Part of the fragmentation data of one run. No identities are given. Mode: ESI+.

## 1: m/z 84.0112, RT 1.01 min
#mz | height
50.8968 | 3
54.0173 | 9
56.9085 | 3
56.9649 | 42
58.9981 | 4
59.9986 | 5
60.9954 | 9
62.0235 | 6
63.0226 | 52
68.0201 | 5
71.0290 | 3
72.0277 | 64
80.1093 | 4
82.0135 | 22
84.0111 | 100

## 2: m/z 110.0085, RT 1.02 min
#mz | height
56.9650 | 100
61.0074 | 80
68.9818 | 8
70.0125 | 100
72.9370 | 11
79.0174 | 31
82.0132 | 6
98.9939 | 5
102.9531 | 5

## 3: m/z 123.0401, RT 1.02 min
#mz | height
56.9650 | 47
61.0074 | 77
68.9821 | 60
69.9828 | 9
70.0125 | 100
70.9803 | 2
77.0202 | 3
79.0177 | 37
82.0136 | 53
83.0143 | 5
86.0256 | 3
86.9556 | 1
86.9926 | 35
87.9933 | 4
88.0230 | 3
100.0242 | 6
101.0083 | 2
105.0032 | 3

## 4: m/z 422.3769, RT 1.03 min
#mz | height
84.9594 | 8
91.0542 | 5
198.9401 | 22
214.9172 | 100
215.9207 | 7
216.9497 | 5
232.9279 | 18
248.9007 | 4
272.7852 | 4

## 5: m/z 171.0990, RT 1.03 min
#mz | height
68.0163 | 1
70.9796 | 3
71.9517 | 4
72.9370 | 2
83.0140 | 3
84.0112 | 8
84.9595 | 100
88.9524 | 34
109.9584 | 5
110.0086 | 6
111.0093 | 21
112.0060 | 63
112.9781 | 2
113.0092 | 2
125.9860 | 6
129.0205 | 6
129.9793 | 2
130.0076 | 5
130.0166 | 13
130.9662 | 6
131.0191 | 5
171.0988 | 18

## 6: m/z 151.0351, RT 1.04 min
#mz | height
66.0189 | 6
68.9821 | 31
69.9828 | 3
82.0137 | 55
83.0142 | 6
86.9926 | 9
100.0241 | 5
110.0086 | 100
111.0094 | 12
114.9875 | 10
115.9882 | 2
128.0190 | 19
129.0201 | 2
132.0034 | 2
132.9980 | 2

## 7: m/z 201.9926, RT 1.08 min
#mz | height
60.9865 | 6
72.9369 | 3
78.9969 | 25
84.9596 | 54
85.0133 | 8
97.0075 | 3
97.9688 | 7
99.9691 | 7
101.9497 | 11
102.0127 | 13
113.9635 | 24
115.0064 | 15
130.0078 | 100
133.0169 | 4
137.9641 | 14
141.9352 | 4
141.9584 | 16
143.9586 | 3
159.9460 | 6
161.0118 | 41
162.9492 | 3
175.0814 | 17

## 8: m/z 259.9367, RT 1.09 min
#mz | height
84.9596 | 65
114.9719 | 3
129.0226 | 6
147.0327 | 6
171.9468 | 5
172.9428 | 5
173.0485 | 58
189.9563 | 3
190.9423 | 21
191.0588 | 38
198.9399 | 16
199.9410 | 71
200.9371 | 100
203.9784 | 3
208.9548 | 12
216.9509 | 7
217.9518 | 51
218.9486 | 100
219.0536 | 52
219.8968 | 6
235.9648 | 3
236.9562 | 4

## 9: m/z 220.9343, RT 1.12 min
#mz | height
52.0376 | 2
58.9705 | 2
78.9969 | 9
84.9595 | 4
90.9765 | 40
104.8600 | 3
111.9796 | 3
117.9617 | 4
123.1017 | 6
127.8771 | 3
130.0078 | 100
131.0118 | 5
132.9324 | 7
139.8934 | 3
149.8593 | 4
161.0963 | 3
184.9597 | 4
191.9633 | 4
202.9712 | 9
203.0594 | 6
203.0770 | 4

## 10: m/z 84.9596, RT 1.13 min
#mz | height
53.9255 | 5
56.9650 | 100
81.9526 | 6
84.9596 | 86

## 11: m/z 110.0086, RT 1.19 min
#mz | height
56.9650 | 84
61.0074 | 67
67.0542 | 2
68.9819 | 3
69.0698 | 5
70.0125 | 100
70.9803 | 5
72.9370 | 27
77.0201 | 5
77.9986 | 22
78.9988 | 11
79.0177 | 47
79.9966 | 2
81.0697 | 2
82.9964 | 2
83.0601 | 2
86.0252 | 3
87.0039 | 15
88.0040 | 14
90.9474 | 5
91.0541 | 2
97.9686 | 2

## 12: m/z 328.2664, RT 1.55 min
#mz | height
75.0259 | 76
98.9840 | 100
104.1068 | 5
115.9553 | 8
117.0729 | 8
133.9657 | 6
145.9659 | 7
163.1414 | 4
169.9659 | 6
173.9604 | 5
183.9829 | 5
191.0227 | 20
199.9755 | 6
205.9867 | 6
206.9946 | 8
227.1028 | 22
232.0027 | 25
237.0067 | 5
237.0281 | 24
244.1429 | 4
268.0244 | 18
323.9013 | 5

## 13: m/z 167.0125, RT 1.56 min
#mz | height
59.0493 | 2
73.0648 | 13
84.9596 | 100
85.9454 | 3
103.9554 | 3
105.0335 | 2
105.9628 | 14
108.9045 | 7
108.9615 | 4
111.0206 | 9
121.1010 | 3
124.9565 | 5
125.9642 | 7
125.9865 | 3
126.9720 | 8
131.0017 | 7
142.9669 | 7
149.0238 | 12
149.0449 | 7
149.0963 | 2
149.1324 | 3
149.9528 | 2

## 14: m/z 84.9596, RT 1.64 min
#mz | height
56.9649 | 100
57.0337 | 74
67.0166 | 95
84.9595 | 89

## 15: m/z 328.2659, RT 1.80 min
#mz | height
60.9882 | 4
75.0260 | 81
98.9840 | 100
113.9635 | 24
114.0549 | 4
117.0726 | 4
130.9782 | 4
132.9583 | 5
158.9736 | 9
159.8449 | 5
181.9897 | 23
183.1126 | 4
183.9690 | 4
197.9854 | 16
227.1025 | 70
228.1053 | 5
269.9449 | 5

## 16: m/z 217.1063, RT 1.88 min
#mz | height
55.0542 | 4
67.0541 | 1
69.0699 | 6
83.0489 | 16
85.0643 | 1
89.0593 | 4
101.0597 | 7
111.0439 | 35
111.0798 | 1
111.1164 | 3
127.0748 | 3
129.0542 | 2
131.0012 | 3
155.0699 | 71
156.0732 | 4
158.9720 | 1
170.9135 | 1
173.0806 | 56
174.0837 | 3
177.0067 | 1
199.0960 | 4
217.1050 | 100

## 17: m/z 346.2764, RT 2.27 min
#mz | height
50.0314 | 1
64.0130 | 1
75.0260 | 100
89.0418 | 2
93.0365 | 9
111.8880 | 2
117.0726 | 14
225.0364 | 2
230.2107 | 4
242.2294 | 4
286.2191 | 54
287.2224 | 8
304.2292 | 25
341.6754 | 2

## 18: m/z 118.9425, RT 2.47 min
#mz | height
56.9424 | 3
56.9651 | 2
58.0652 | 4
60.9866 | 2
72.0805 | 2
72.9370 | 8
73.0283 | 2
75.0258 | 9
76.0255 | 2
76.9330 | 3
77.0047 | 2
77.0226 | 5
77.9622 | 2
78.9974 | 2
83.9296 | 2
88.0039 | 4
91.0541 | 100
100.9566 | 2
102.0129 | 5
115.9640 | 12
118.9426 | 4

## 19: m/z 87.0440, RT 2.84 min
#mz | height
56.9650 | 100
59.0143 | 2
61.0072 | 11
69.0697 | 3
70.0126 | 18
70.0651 | 40
70.9802 | 4
72.9368 | 3
79.0178 | 3
85.0841 | 2
87.0439 | 66

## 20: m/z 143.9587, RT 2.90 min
#mz | height
55.0543 | 4
61.0072 | 2
62.9290 | 2
71.0489 | 2
81.0697 | 2
83.0853 | 3
84.9596 | 100
85.9453 | 3
97.0646 | 2
97.1011 | 7
98.0601 | 1
98.9611 | 2
102.0128 | 4
103.9554 | 15
104.0085 | 11
107.0850 | 2
108.9612 | 2
120.0230 | 1
121.9660 | 5
122.0192 | 10
125.0957 | 1
126.9716 | 4

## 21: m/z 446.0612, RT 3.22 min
#mz | height
73.0466 | 24
85.9244 | 6
138.0557 | 6
172.9769 | 28
203.2118 | 7
225.0424 | 8
241.0028 | 100
258.0062 | 9
276.0162 | 11
328.0741 | 10

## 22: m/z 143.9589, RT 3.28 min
#mz | height
55.0543 | 4
67.9347 | 1
70.0125 | 1
81.0696 | 3
83.0853 | 4
84.9371 | 2
84.9596 | 100
85.0283 | 1
85.9453 | 4
97.1012 | 5
98.9607 | 1
102.0129 | 3
102.9540 | 1
103.9555 | 10
104.0086 | 9
107.0855 | 2
108.9611 | 2
121.9659 | 4
122.0194 | 7
125.0959 | 1
125.9639 | 1
126.9718 | 3

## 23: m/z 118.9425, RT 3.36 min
#mz | height
56.9424 | 4
56.9649 | 4
58.0652 | 4
60.0000 | 2
60.9866 | 2
72.9369 | 4
75.0259 | 13
76.9331 | 2
77.0228 | 5
78.9986 | 4
79.0542 | 2
82.0136 | 2
88.0041 | 9
91.0541 | 100
97.0075 | 2
100.1120 | 2
100.9567 | 3
102.0128 | 5
115.9639 | 16

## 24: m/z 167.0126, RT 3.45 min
#mz | height
59.0491 | 4
73.0648 | 10
84.9596 | 100
89.0596 | 2
93.0698 | 3
103.9553 | 3
105.0331 | 3
105.9629 | 14
107.0852 | 5
108.9611 | 3
109.0644 | 3
111.0205 | 5
121.1009 | 4
124.9563 | 4
125.9861 | 4
126.9552 | 3
126.9717 | 4
142.9667 | 5
149.0236 | 7
149.0448 | 6
149.0957 | 3
149.9524 | 4

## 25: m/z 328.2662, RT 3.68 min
#mz | height
70.9200 | 3
75.0259 | 73
75.9143 | 3
98.9840 | 100
117.0727 | 5
146.0993 | 4
151.8206 | 4
246.8624 | 5
282.2890 | 4
286.2212 | 7

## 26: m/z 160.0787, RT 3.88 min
#mz | height
55.9346 | 4
56.9425 | 9
72.9371 | 15
74.0421 | 3
75.0260 | 11
90.9476 | 2
92.0525 | 8
96.9608 | 3
97.9687 | 26
113.9636 | 100
114.9652 | 3
117.0704 | 2
117.9347 | 2
117.9593 | 2
118.0318 | 18
127.9791 | 5
128.9504 | 3
133.0646 | 12
136.0423 | 4
141.9585 | 12

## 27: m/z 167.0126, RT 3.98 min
#mz | height
59.0492 | 2
73.0647 | 11
84.9596 | 100
93.0696 | 1
103.9550 | 3
105.0336 | 4
105.9628 | 14
107.0855 | 4
108.9610 | 3
111.0205 | 5
121.1010 | 3
124.9562 | 4
125.9640 | 3
125.9863 | 5
126.9553 | 1
126.9719 | 6
131.9505 | 2
142.9671 | 4
149.0237 | 7
149.0449 | 6
149.0962 | 2
149.9528 | 4

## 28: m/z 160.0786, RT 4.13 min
#mz | height
55.9347 | 5
56.9424 | 9
72.9370 | 16
74.0418 | 4
75.0260 | 16
89.9395 | 2
90.9474 | 1
92.0525 | 14
96.9607 | 5
97.9686 | 24
113.9635 | 100
114.9650 | 3
117.0702 | 1
117.9346 | 3
117.9589 | 1
118.0317 | 22
127.9788 | 4
128.9507 | 4
133.0645 | 13
135.9447 | 2
136.0424 | 3
141.9584 | 12

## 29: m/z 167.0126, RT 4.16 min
#mz | height
59.0492 | 4
73.0647 | 10
84.9596 | 100
85.9453 | 3
103.9556 | 3
105.0334 | 3
105.9627 | 15
107.0854 | 4
108.9612 | 4
111.0206 | 6
113.9396 | 2
121.1011 | 3
124.9563 | 4
125.9861 | 4
126.9551 | 1
126.9719 | 6
142.9672 | 5
149.0235 | 7
149.0448 | 6
149.0959 | 1
149.1332 | 2
149.9526 | 3

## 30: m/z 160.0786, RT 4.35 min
#mz | height
55.9346 | 5
56.9425 | 8
72.9370 | 16
74.0419 | 2
74.9526 | 2
75.0260 | 13
90.9475 | 3
92.0525 | 8
96.9611 | 4
97.9687 | 25
113.9635 | 100
114.9656 | 2
117.0703 | 2
117.9346 | 2
118.0317 | 16
127.9792 | 5
128.9505 | 4
131.9740 | 2
133.0647 | 11
135.9451 | 2
136.0425 | 3
141.9586 | 10

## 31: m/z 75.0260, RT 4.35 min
#mz | height
56.9649 | 100
70.0654 | 17

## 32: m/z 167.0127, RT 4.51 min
#mz | height
59.0491 | 4
73.0647 | 10
84.9596 | 100
85.9452 | 3
105.0336 | 4
105.9629 | 15
107.0855 | 4
108.9613 | 4
109.0646 | 1
111.0204 | 5
124.9562 | 6
125.9645 | 3
125.9860 | 5
126.9551 | 2
126.9720 | 5
131.9507 | 2
142.9664 | 6
149.0233 | 7
149.0448 | 6
149.0956 | 2
149.1327 | 1
149.9525 | 2

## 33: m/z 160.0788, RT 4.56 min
#mz | height
55.9346 | 5
56.9424 | 10
72.9370 | 14
74.0418 | 2
75.0260 | 17
89.9398 | 1
90.9476 | 2
92.0525 | 12
96.9608 | 5
97.9687 | 22
101.0599 | 1
113.9635 | 100
117.0699 | 1
117.9342 | 2
117.9592 | 1
118.0318 | 23
127.9791 | 5
128.9505 | 5
133.0647 | 13
136.0423 | 4
141.9585 | 12

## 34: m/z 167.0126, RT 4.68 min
#mz | height
59.0491 | 3
73.0647 | 11
84.9595 | 100
93.0695 | 2
103.9553 | 2
105.0334 | 3
105.9628 | 14
107.0853 | 5
108.9611 | 4
111.0203 | 5
113.9401 | 2
121.1011 | 4
124.9561 | 4
125.9639 | 3
125.9860 | 5
126.9555 | 3
126.9719 | 4
142.9662 | 6
149.0237 | 7
149.0447 | 7
149.0959 | 3
149.9526 | 2

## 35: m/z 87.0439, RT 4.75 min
#mz | height
56.9650 | 100
61.0073 | 11
69.0697 | 2
70.0125 | 12
70.0651 | 30
70.9803 | 4
72.9371 | 3
79.0178 | 3
81.9667 | 2
87.0440 | 52

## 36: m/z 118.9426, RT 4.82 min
#mz | height
56.9423 | 3
56.9649 | 4
58.0652 | 4
61.0074 | 2
70.0126 | 3
72.0806 | 3
72.9372 | 3
75.0258 | 5
76.0253 | 3
77.0051 | 3
77.0229 | 4
78.9987 | 4
82.9889 | 2
85.0064 | 2
88.0042 | 9
91.0541 | 100
92.0575 | 3
93.0365 | 2
100.1120 | 3
100.9564 | 2
102.0129 | 8
115.9639 | 11

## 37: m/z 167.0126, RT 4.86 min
#mz | height
59.0492 | 4
73.0647 | 11
84.9595 | 100
85.9452 | 2
105.0334 | 4
105.9629 | 17
107.0855 | 4
108.9613 | 3
111.0204 | 5
113.9404 | 4
121.1010 | 5
124.9564 | 4
125.9643 | 2
125.9861 | 5
126.9556 | 3
126.9717 | 6
131.9502 | 1
142.9666 | 4
149.0233 | 8
149.0449 | 5
149.1323 | 1
149.9527 | 3

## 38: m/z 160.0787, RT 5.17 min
#mz | height
55.9346 | 4
56.9424 | 9
72.9369 | 15
74.0418 | 3
74.9527 | 1
75.0260 | 15
89.9395 | 2
90.9474 | 3
92.0524 | 10
95.0853 | 1
96.9608 | 5
97.9685 | 22
113.9635 | 100
114.9656 | 2
117.0702 | 2
117.9346 | 2
118.0316 | 19
127.9791 | 6
128.9509 | 4
133.0646 | 11
136.0425 | 2
141.9583 | 11

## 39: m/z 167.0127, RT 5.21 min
#mz | height
59.0492 | 4
73.0646 | 13
84.9374 | 2
84.9595 | 100
93.0698 | 3
103.9554 | 2
105.9628 | 17
107.0855 | 4
108.9614 | 4
111.0205 | 5
113.9399 | 4
121.1009 | 2
124.9562 | 5
125.9643 | 3
125.9862 | 4
126.9557 | 3
126.9717 | 4
131.9503 | 2
142.9669 | 6
149.0240 | 8
149.0447 | 9
149.9530 | 2

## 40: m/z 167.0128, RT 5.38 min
#mz | height
59.0492 | 4
73.0647 | 10
84.9595 | 100
85.9453 | 4
93.0698 | 2
105.0331 | 3
105.9629 | 13
107.0853 | 4
108.9614 | 3
109.0646 | 1
111.0205 | 3
121.1010 | 2
124.9562 | 5
125.9645 | 2
125.9855 | 6
126.9553 | 3
126.9719 | 5
131.9508 | 1
142.9666 | 7
149.0234 | 7
149.0447 | 5
149.9529 | 2

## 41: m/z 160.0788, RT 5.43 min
#mz | height
55.9347 | 4
56.9425 | 11
72.9371 | 16
74.0419 | 4
74.9526 | 1
75.0260 | 17
90.9474 | 2
92.0525 | 14
96.9611 | 5
97.9687 | 29
113.9636 | 100
114.9651 | 2
117.0701 | 3
117.9346 | 2
117.9594 | 2
118.0317 | 23
127.9794 | 5
128.9508 | 5
133.0646 | 11
135.9453 | 2
136.0427 | 4
141.9586 | 12

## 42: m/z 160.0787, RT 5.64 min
#mz | height
55.9347 | 5
56.9424 | 8
72.9370 | 16
74.0418 | 3
75.0259 | 14
89.9398 | 2
90.9473 | 2
92.0524 | 11
96.9609 | 6
97.9687 | 23
113.9635 | 100
114.9654 | 2
117.0701 | 2
117.9345 | 4
118.0317 | 19
127.9793 | 5
128.9505 | 4
131.9739 | 2
133.0645 | 9
135.9453 | 2
136.0423 | 4
141.9584 | 12

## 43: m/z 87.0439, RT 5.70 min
#mz | height
56.9650 | 100
59.0494 | 2
61.0074 | 9
69.0332 | 2
69.0697 | 2
70.0125 | 14
70.0650 | 29
70.9803 | 8
72.9369 | 2
79.0178 | 4
87.0440 | 51

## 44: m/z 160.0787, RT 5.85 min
#mz | height
55.9346 | 5
56.9424 | 9
72.9370 | 15
74.0420 | 4
75.0260 | 17
89.9397 | 2
90.9476 | 3
92.0525 | 13
96.9611 | 5
97.9687 | 26
101.0595 | 2
113.9636 | 100
114.9652 | 3
117.0704 | 3
117.9346 | 2
118.0317 | 25
127.9789 | 5
128.9503 | 5
131.9742 | 2
133.0646 | 12
136.0425 | 4
141.9584 | 12

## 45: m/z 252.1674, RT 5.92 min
#mz | height
59.0492 | 13
76.9881 | 5
113.9634 | 8
120.0565 | 100
121.0601 | 9
149.0229 | 86
152.0466 | 10
163.0753 | 29
206.2440 | 7
224.0912 | 11
224.1227 | 7

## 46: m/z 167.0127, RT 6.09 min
#mz | height
59.0492 | 4
73.0647 | 10
84.9595 | 100
85.9453 | 2
103.9556 | 2
105.0334 | 3
105.9628 | 12
107.0854 | 3
108.9611 | 4
109.0644 | 1
111.0202 | 5
113.9402 | 1
121.1009 | 1
124.9560 | 6
125.9641 | 3
125.9861 | 4
126.9550 | 3
126.9720 | 5
142.9667 | 5
149.0235 | 8
149.0435 | 5
149.9527 | 3

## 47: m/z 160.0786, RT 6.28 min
#mz | height
55.9346 | 5
56.9424 | 8
72.9371 | 15
74.0420 | 4
75.0260 | 19
89.9397 | 3
90.9475 | 2
92.0524 | 14
96.9607 | 6
97.9687 | 26
113.9635 | 100
114.9654 | 2
117.0710 | 3
117.9346 | 3
117.9593 | 2
118.0317 | 28
127.9792 | 5
128.9505 | 6
133.0646 | 13
135.9451 | 2
136.0424 | 4
141.9585 | 11

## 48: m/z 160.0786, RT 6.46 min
#mz | height
55.9346 | 6
56.9425 | 8
72.9370 | 15
74.0419 | 6
75.0260 | 23
90.9474 | 3
92.0525 | 18
93.0364 | 2
96.9610 | 5
97.9687 | 27
101.0594 | 3
113.9636 | 100
114.9653 | 3
117.0703 | 4
117.9343 | 3
117.9597 | 2
118.0317 | 40
127.9791 | 4
128.9506 | 5
133.0646 | 13
136.0423 | 6
141.9585 | 11

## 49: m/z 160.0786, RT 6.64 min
#mz | height
55.9346 | 4
56.9424 | 8
72.9370 | 14
74.0421 | 5
75.0260 | 26
89.9397 | 2
90.9474 | 3
92.0524 | 22
93.0364 | 2
96.9607 | 5
97.9686 | 22
113.9635 | 100
117.0707 | 3
117.9345 | 3
117.9593 | 3
118.0316 | 39
127.9791 | 6
128.9504 | 5
133.0645 | 12
135.9451 | 3
136.0422 | 6
141.9584 | 10

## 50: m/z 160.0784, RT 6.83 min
#mz | height
55.9345 | 5
56.9425 | 7
72.9370 | 15
74.0419 | 6
75.0260 | 36
89.9397 | 3
90.9475 | 3
92.0524 | 25
93.0365 | 2
96.9609 | 7
97.9686 | 23
113.9635 | 100
114.9646 | 1
117.0703 | 4
117.9346 | 4
117.9593 | 3
118.0317 | 47
127.9791 | 6
128.9510 | 5
133.0646 | 13
136.0423 | 7
141.9583 | 11

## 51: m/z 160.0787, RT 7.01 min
#mz | height
55.9346 | 6
56.9424 | 7
72.9370 | 15
74.0419 | 9
75.0259 | 45
90.9471 | 3
92.0524 | 30
93.0363 | 3
96.9609 | 7
97.9686 | 26
101.0595 | 2
113.9635 | 100
117.0703 | 4
117.9346 | 3
117.9593 | 2
118.0316 | 59
119.9570 | 2
127.9792 | 4
128.9505 | 5
133.0646 | 15
136.0422 | 10
141.9583 | 10

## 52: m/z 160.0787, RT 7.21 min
#mz | height
55.9345 | 5
56.9424 | 10
72.9370 | 16
74.0418 | 8
75.0259 | 51
92.0524 | 36
93.0365 | 4
96.9607 | 6
97.9686 | 23
113.9635 | 100
117.0712 | 3
117.9347 | 3
117.9593 | 6
118.0316 | 72
127.9790 | 5
128.9504 | 6
131.9744 | 2
133.0645 | 15
135.9451 | 3
136.0421 | 11
141.9583 | 10
160.0788 | 4

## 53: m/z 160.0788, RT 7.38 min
#mz | height
55.9346 | 7
56.9424 | 10
72.9370 | 18
74.0418 | 14
75.0260 | 61
90.9476 | 4
92.0525 | 45
93.0365 | 5
96.9607 | 4
97.9687 | 25
113.9635 | 100
117.9346 | 5
117.9593 | 5
118.0317 | 90
119.0312 | 2
119.9570 | 2
127.9794 | 4
128.9507 | 6
133.0647 | 20
135.9451 | 2
136.0422 | 17
141.9584 | 9

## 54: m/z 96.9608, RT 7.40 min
#mz | height
56.9650 | 100
69.0446 | 5
69.0697 | 5
70.0123 | 6
78.9968 | 5
79.0538 | 9

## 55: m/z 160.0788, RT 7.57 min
#mz | height
55.9344 | 6
56.9425 | 9
72.9370 | 16
74.0419 | 12
75.0259 | 66
90.9474 | 2
92.0524 | 50
93.0362 | 4
96.9607 | 6
97.9687 | 22
113.9635 | 100
117.0707 | 5
117.9348 | 2
117.9591 | 5
118.0316 | 94
127.9789 | 6
128.9503 | 8
133.0646 | 18
135.9449 | 2
136.0421 | 17
141.9586 | 12
160.0779 | 3

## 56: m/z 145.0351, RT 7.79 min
#mz | height
57.0332 | 2
60.9865 | 3
62.9292 | 10
67.0540 | 3
75.0259 | 4
78.9967 | 3
81.0695 | 4
84.9595 | 100
85.9452 | 11
100.0755 | 22
102.0370 | 4
103.9554 | 70
104.0085 | 78
108.9614 | 6
110.0080 | 4
121.9658 | 19
122.0191 | 77
126.9551 | 3
126.9719 | 6
136.0346 | 6

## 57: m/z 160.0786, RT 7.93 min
#mz | height
55.9346 | 6
56.9425 | 6
72.9370 | 10
74.0419 | 15
75.0260 | 69
92.0525 | 53
93.0364 | 6
96.9610 | 5
97.9686 | 15
113.9636 | 68
117.0719 | 4
117.9348 | 4
117.9595 | 3
118.0317 | 100
119.0312 | 4
119.9574 | 4
127.9792 | 4
128.9508 | 4
133.0645 | 14
136.0424 | 16
141.9592 | 6
160.0787 | 4

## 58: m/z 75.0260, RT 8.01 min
#mz | height
74.0599 | 100
74.0963 | 14
75.0632 | 11

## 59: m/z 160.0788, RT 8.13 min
#mz | height
55.9345 | 6
56.9423 | 5
72.9370 | 13
74.0418 | 13
75.0260 | 63
92.0525 | 51
93.0362 | 4
96.9608 | 8
97.9686 | 15
113.9635 | 65
117.0723 | 2
117.9345 | 3
117.9593 | 5
118.0317 | 100
119.9566 | 4
127.9791 | 5
128.9503 | 6
133.0644 | 16
135.9452 | 2
136.0422 | 17
141.9585 | 9
160.0779 | 2

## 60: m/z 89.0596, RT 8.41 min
#mz | height
61.0285 | 79
70.0650 | 89
72.0443 | 100
72.0807 | 30
89.0595 | 16

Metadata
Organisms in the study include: Aspergillaceae sp., Meruliaceae sp.
Acquired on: Q Exactive Plus
Extract: ethanol swab extract
Method: reverse phase LC-MS/MS, Q Exactive Plus
Material: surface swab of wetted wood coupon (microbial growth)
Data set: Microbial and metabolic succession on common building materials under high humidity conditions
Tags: metabolomics, built environment, wood
